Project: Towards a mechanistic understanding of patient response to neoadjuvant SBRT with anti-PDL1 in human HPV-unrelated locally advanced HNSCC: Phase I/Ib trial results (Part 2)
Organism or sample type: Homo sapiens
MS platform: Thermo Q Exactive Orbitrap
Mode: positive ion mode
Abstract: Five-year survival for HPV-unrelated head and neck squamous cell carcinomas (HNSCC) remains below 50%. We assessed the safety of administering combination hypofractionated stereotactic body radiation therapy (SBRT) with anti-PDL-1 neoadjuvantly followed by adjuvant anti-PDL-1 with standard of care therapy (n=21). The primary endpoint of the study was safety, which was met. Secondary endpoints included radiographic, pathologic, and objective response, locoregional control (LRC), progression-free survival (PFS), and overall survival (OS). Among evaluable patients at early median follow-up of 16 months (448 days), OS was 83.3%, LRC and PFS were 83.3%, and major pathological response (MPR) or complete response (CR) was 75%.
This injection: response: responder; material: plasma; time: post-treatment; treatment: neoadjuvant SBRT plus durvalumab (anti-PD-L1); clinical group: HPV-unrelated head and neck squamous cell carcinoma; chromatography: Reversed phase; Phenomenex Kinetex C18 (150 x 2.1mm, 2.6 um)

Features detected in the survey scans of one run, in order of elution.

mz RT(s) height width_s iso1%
130.008 71 2.5e5 32 -
172.956 71 2.5e5 23 -
177.952 71 2.0e5 24 -
186.987 71 1.3e5 29 -
132.957 71 1.3e5 30 -
144.138 71 1.1e5 22 -
111.984 71 1.1e5 28 -
102.013 71 1.0e5 31 -
199.029 71 9.8e4 28 -
178.949 71 7.5e4 15 -
250.075 71 5.7e4 14 -
167.047 71 5.0e4 10 -
225.079 71 4.0e4 12 -
661.840 71 3.9e4 3 -
234.133 71 3.9e4 21 -
102.508 71 2.7e4 6 -
121.023 71 2.5e4 3 -
91.006 71 2.7e5 38 -
178.991 71 1.1e5 30 -
196.017 71 4.7e4 22 -
111.968 71 4.7e4 28 -
149.988 71 3.6e4 14 -
128.019 71 3.5e4 19 -
156.981 71 3.4e4 24 -
194.096 71 2.4e4 2 -
101.509 72 8.3e4 33 -
151.941 72 6.2e4 23 -
172.152 72 4.1e4 18 -
658.739 72 3.8e4 3 -
126.091 72 2.8e4 2 -
365.869 72 2.6e4 2 -
86.079 72 2.4e4 3 -
128.951 72 2.5e5 31 -
143.959 72 1.7e5 33 -
159.969 72 1.7e5 31 -
181.988 72 9.1e4 27 -
110.522 72 7.9e4 24 -
125.529 72 5.1e4 31 -
92.071 72 4.1e4 10 -
235.169 72 2.6e4 6 -
131.534 72 4.6e5 3 -
112.021 72 3.0e5 32 -
109.522 72 9.8e4 21 -
180.990 72 6.2e4 30 -
226.073 72 4.0e4 13 -
181.033 72 3.2e4 15 -
351.013 72 3.0e4 11 -
91.507 72 2.4e4 3 -
97.514 73 7.2e4 29 -
101.011 73 4.0e4 5 -
199.999 73 5.5e4 20 -
182.022 73 3.6e4 11 -
168.123 73 3.0e4 4 -
124.039 73 2.4e4 2 -
169.997 74 2.9e4 3 -
755.703 74 2.6e4 3 -
139.963 74 2.3e4 2 -
99.014 74 4.3e4 2 -
293.412 74 2.8e4 3 -
123.080 74 2.6e4 1 -
135.970 74 6.0e4 33 -
118.065 74 2.9e4 2 -
303.920 74 2.6e4 3 -
99.055 75 6.7e4 47 -
145.981 75 3.1e4 5 -
121.023 75 2.9e4 2 -
101.011 75 3.8e4 6 -
384.122 76 8.4e4 14 -
143.997 76 7.0e4 28 -
189.959 76 5.3e4 8 -
168.999 76 4.9e4 29 -
190.050 76 3.4e4 19 -
122.060 76 2.9e4 9 -
224.988 76 2.9e4 5 -
144.043 76 2.6e4 2 -
184.026 76 2.6e4 8 -
171.993 76 2.6e5 29 -
210.024 76 1.3e5 17 -
148.018 76 1.3e5 31 -
100.967 76 1.3e5 34 -
533.937 76 1.2e5 18 -
176.013 76 9.7e4 32 -
163.965 76 6.8e4 27 -
119.081 76 5.3e4 38 -
149.940 76 4.8e4 23 -
706.670 76 4.1e4 14 -
658.739 76 4.1e4 6 -
704.674 76 4.0e4 9 -
661.841 76 3.6e4 29 -
193.989 76 3.3e4 8 -
79.021 76 3.7e5 61 -
75.055 76 2.2e5 40 -
87.092 76 2.0e5 33 -
131.082 76 1.3e5 12 -
748.698 76 9.9e4 17 51
126.103 76 9.9e4 14 -
70.029 76 6.3e4 12 -
128.118 76 5.7e4 9 -
111.092 76 5.2e4 14 -
100.087 76 4.9e4 34 -
102.066 76 4.3e4 17 -
129.066 76 4.1e4 12 -
158.972 76 4.0e4 19 -
180.034 76 3.7e4 14 -
331.915 76 3.6e4 21 -
127.967 76 3.2e4 20 -
181.122 76 2.6e4 9 -
117.970 77 1.8e5 32 -
88.039 77 9.7e4 38 -
98.071 77 7.1e4 28 -
116.966 77 5.3e4 22 -
145.035 77 4.7e4 29 -
99.959 77 1.0e5 40 -
132.066 77 3.1e4 9 -
773.715 77 3.0e4 2 -
113.107 77 2.0e4 5 -
130.966 77 1.4e5 26 -
141.979 77 8.4e4 15 -
707.669 77 6.3e4 16 -
77.999 77 3.7e4 4 -
185.153 77 3.5e4 15 -
198.017 77 3.3e4 21 -
719.701 77 3.1e4 4 -
572.810 77 2.9e4 11 -
117.980 77 2.7e4 3 -
152.071 77 2.6e4 2 -
139.039 77 2.2e4 4 -
140.982 78 8.2e4 14 -
99.014 78 6.0e4 8 -
747.698 78 5.8e4 25 -
155.994 78 4.5e4 10 -
577.927 78 3.9e4 12 -
188.071 78 3.1e4 2 -
159.006 78 2.8e4 2 -
172.018 78 2.8e4 2 -
131.974 78 1.7e5 33 -
109.515 78 1.1e5 30 -
148.977 78 1.0e5 23 -
153.948 79 5.2e4 8 -
142.097 79 3.0e4 3 -
645.817 79 4.2e4 18 -
126.055 79 3.6e4 7 -
773.716 79 3.4e4 11 -
235.169 79 3.3e4 16 -
165.091 79 2.4e4 3 -
362.983 80 2.1e5 13 -
138.986 80 1.2e5 24 -
176.972 80 1.2e5 24 -
114.971 80 3.1e4 19 -
108.517 80 2.8e5 32 -
236.074 80 1.2e5 15 -
149.953 80 1.1e5 15 -
504.899 80 8.3e4 14 -
150.027 80 7.6e4 42 -
381.013 80 5.0e4 12 -
117.066 80 4.4e4 30 -
197.992 80 3.2e4 7 -
157.122 80 3.2e4 3 -
99.080 80 2.7e4 4 -
672.830 80 2.6e4 6 -
708.669 80 2.5e4 3 -
98.955 80 2.3e4 4 -
161.003 80 2.3e4 3 -
79.498 81 8.4e4 33 -
674.756 81 7.2e4 20 -
127.075 81 5.9e4 43 -
755.703 81 4.3e4 13 -
192.976 81 1.2e5 16 -
376.963 81 6.7e4 10 -
519.884 81 4.9e4 10 -
136.062 81 2.9e4 8 -
235.071 82 2.9e5 26 -
507.912 82 6.5e4 12 -
236.039 82 6.1e4 11 -
208.014 82 3.3e4 10 -
380.010 82 3.8e5 13 -
162.998 82 2.6e5 14 -
714.701 82 1.8e5 28 -
190.979 82 1.8e5 18 -
190.993 82 1.7e5 12 -
167.977 82 1.2e5 13 -
194.975 82 7.2e4 16 -
151.950 82 6.5e4 15 -
103.087 82 5.1e4 33 -
207.016 82 4.7e4 14 -
730.746 82 4.4e4 19 -
248.042 82 4.3e4 15 -
194.096 82 4.0e4 26 -
208.045 82 3.9e4 9 -
159.084 82 3.6e4 9 -
544.799 82 3.5e4 8 -
227.200 82 3.3e4 11 -
215.128 82 2.8e4 5 -
160.097 82 2.6e4 3 -
149.988 82 2.5e4 2 -
227.983 82 6.7e4 22 -
167.963 82 5.0e4 11 -
121.023 82 4.6e4 15 -
245.034 82 3.9e4 16 -
143.107 82 3.3e4 16 -
213.185 82 3.0e4 8 -
327.008 82 2.4e4 2 -
758.728 83 1.0e5 13 -
727.707 83 4.8e4 13 -
204.967 83 3.2e4 3 -
719.700 83 2.9e4 5 -
115.039 83 2.7e4 7 -
112.076 83 2.4e4 2 -
674.808 83 1.2e5 27 -
712.723 83 4.7e4 29 -
699.864 83 3.6e4 8 -
715.702 83 3.5e4 9 -
344.014 83 3.2e4 2 -
658.739 83 2.3e4 2 -
159.965 83 2.2e4 4 -
698.730 83 6.0e4 13 -
682.753 83 3.2e4 5 -
70.311 83 2.5e4 2 -
237.221 83 2.4e4 3 -
194.117 83 2.4e4 1 -
167.070 84 2.9e4 6 -
121.028 84 2.7e4 3 -
375.954 84 4.7e4 18 -
189.997 84 2.5e4 3 -
205.097 84 2.3e4 3 -
122.096 84 2.1e4 5 -
221.060 84 2.1e4 3 -
367.892 84 9.7e4 18 -
112.520 84 6.9e4 5 -
694.714 84 4.7e4 13 -
220.051 84 4.4e4 31 -
645.816 84 3.6e4 4 -
159.084 84 3.0e4 4 -
166.991 84 2.6e4 3 -
716.701 85 3.2e5 28 -
718.700 85 1.8e5 30 -
584.816 85 5.3e4 20 -
78.999 85 4.4e4 13 -
776.726 85 3.5e4 10 -
253.216 85 2.2e4 2 -
138.055 85 3.2e4 26 -
197.992 85 3.0e4 5 -
722.708 86 1.4e5 19 -
537.897 86 9.8e4 11 -
753.746 86 6.2e4 16 -
554.798 86 5.1e4 16 -
959.777 86 4.9e4 19 -
752.747 86 3.4e4 7 -
215.983 86 2.8e4 2 -
672.831 86 2.6e4 3 -
157.122 86 2.4e4 10 -
90.507 86 1.7e5 3 -
127.086 86 3.6e4 2 -
135.117 86 3.0e4 2 -
214.003 86 2.9e4 3 -
124.956 86 2.8e4 2 -
181.122 86 2.7e4 3 -
215.128 86 2.4e4 5 -
365.869 86 8.4e4 10 -
531.923 86 5.3e4 22 -
356.864 86 3.0e4 5 -
180.034 86 2.6e4 3 -
585.817 87 6.3e4 10 -
702.748 87 4.7e4 26 -
522.840 87 3.8e4 7 -
139.112 87 3.6e4 12 -
172.152 87 3.6e4 2 -
160.097 87 2.9e4 2 -
209.092 87 2.9e4 2 -
70.013 87 2.5e4 8 -
687.863 87 2.4e4 2 -
137.079 87 1.8e4 3 -
539.867 87 2.8e5 6 18
583.818 87 4.5e4 3 -
771.768 87 3.6e4 7 -
151.075 87 3.2e4 4 -
99.013 87 3.0e4 4 -
506.890 87 2.4e4 3 -
97.065 87 2.4e4 8 -
354.285 88 4.4e4 49 -
194.118 88 4.2e4 3 -
181.033 88 3.9e4 3 -
750.749 88 3.5e4 9 -
145.035 88 3.3e4 4 -
100.957 88 3.0e4 2 -
87.100 88 2.7e4 9 -
85.028 88 2.5e4 3 -
155.799 88 2.0e4 2 -
377.377 88 3.8e5 27 10
292.912 88 2.4e5 25 -
641.737 88 5.7e4 11 -
110.521 88 4.2e4 5 -
356.384 88 4.1e4 3 -
160.133 88 3.4e4 5 -
223.096 88 2.6e4 5 -
374.971 88 2.3e4 4 -
111.080 88 2.2e4 3 -
187.050 88 1.1e5 9 -
293.910 88 1.1e5 12 22
319.960 88 9.2e4 7 -
673.811 88 8.7e4 10 -
426.843 88 4.6e4 7 -
314.424 88 4.5e4 13 -
375.379 88 4.4e4 8 -
445.861 88 4.3e4 11 -
132.065 88 3.9e4 10 -
116.524 88 3.0e4 3 -
229.461 88 2.9e4 5 -
209.154 88 2.6e4 2 -
366.370 88 2.2e4 3 -
76.076 88 2.2e4 5 -
359.903 89 4.4e4 17 -
127.123 89 3.8e4 11 -
141.102 89 3.4e4 5 -
111.044 89 1.9e4 2 -
642.738 89 1.1e5 12 -
193.056 89 6.4e4 7 -
85.078 89 3.3e4 3 -
101.011 89 2.8e4 4 -
219.040 89 1.6e5 9 -
444.850 89 1.0e5 14 -
657.820 89 8.7e4 12 -
317.948 89 8.1e4 9 -
188.058 89 6.6e4 7 -
759.726 89 4.6e4 24 -
319.941 89 4.0e4 5 -
569.778 89 3.5e4 3 -
70.073 89 3.5e4 9 -
117.080 89 3.4e4 4 -
125.060 89 3.3e4 6 -
376.380 89 3.3e4 4 -
120.102 89 3.3e4 5 -
241.216 89 3.2e4 24 -
271.226 89 2.7e4 3 -
114.971 89 1.6e4 2 -
145.133 90 5.4e4 16 -
403.850 90 5.1e4 9 -
96.044 90 3.3e4 25 -
176.128 90 3.0e4 11 -
126.055 90 2.5e4 2 -
196.045 90 2.4e4 2 -
272.951 90 7.5e4 8 -
234.052 90 4.9e4 6 -
183.020 90 4.4e4 2 -
195.138 90 3.6e4 12 -
441.867 90 3.1e4 6 -
487.871 90 2.0e5 9 -
643.237 90 1.3e5 10 -
138.055 90 3.3e4 6 -
382.382 90 2.8e4 8 -
172.169 90 2.7e4 5 -
223.080 90 2.6e4 10 -
342.956 91 1.3e5 9 -
159.055 91 4.8e4 9 -
364.370 91 4.4e4 19 -
85.078 91 3.5e4 2 -
381.013 91 3.4e4 3 -
529.907 91 3.2e4 8 -
155.799 91 2.6e4 3 -
388.393 91 2.6e4 7 -
121.101 91 1.7e4 3 -
189.066 91 1.4e5 8 -
401.994 91 7.9e4 9 -
715.861 91 4.2e4 9 -
72.044 91 3.9e4 17 -
185.117 91 2.5e4 7 -
137.079 91 2.4e4 3 -
167.070 91 2.3e4 2 -
234.133 91 2.3e4 2 -
362.973 91 3.1e5 10 11
148.039 91 1.7e5 9 -
655.800 91 1.5e5 9 22
300.946 91 6.4e4 9 -
158.117 91 4.7e4 15 -
222.081 91 4.1e4 12 -
196.017 91 3.2e4 4 -
139.087 91 3.0e4 8 -
117.080 91 2.9e4 5 -
694.713 91 2.7e4 8 -
79.018 91 2.7e4 3 -
250.147 91 2.5e4 3 -
118.978 91 2.4e4 2 -
220.043 91 2.3e4 3 -
442.874 91 2.0e4 3 -
392.287 91 1.6e4 2 -
90.507 91 1.6e5 6 -
643.734 91 6.8e4 13 -
118.052 91 4.6e4 4 -
718.859 91 4.4e4 12 -
171.138 91 3.2e4 17 -
181.122 91 3.2e4 10 -
214.003 91 2.9e4 4 -
187.133 91 2.7e4 3 -
223.096 91 2.7e4 6 -
112.075 91 2.6e4 3 -
356.384 91 2.6e4 1 -
160.097 91 2.3e4 2 -
110.060 91 2.2e4 2 -
130.123 92 3.1e4 6 -
211.131 92 2.6e4 3 -
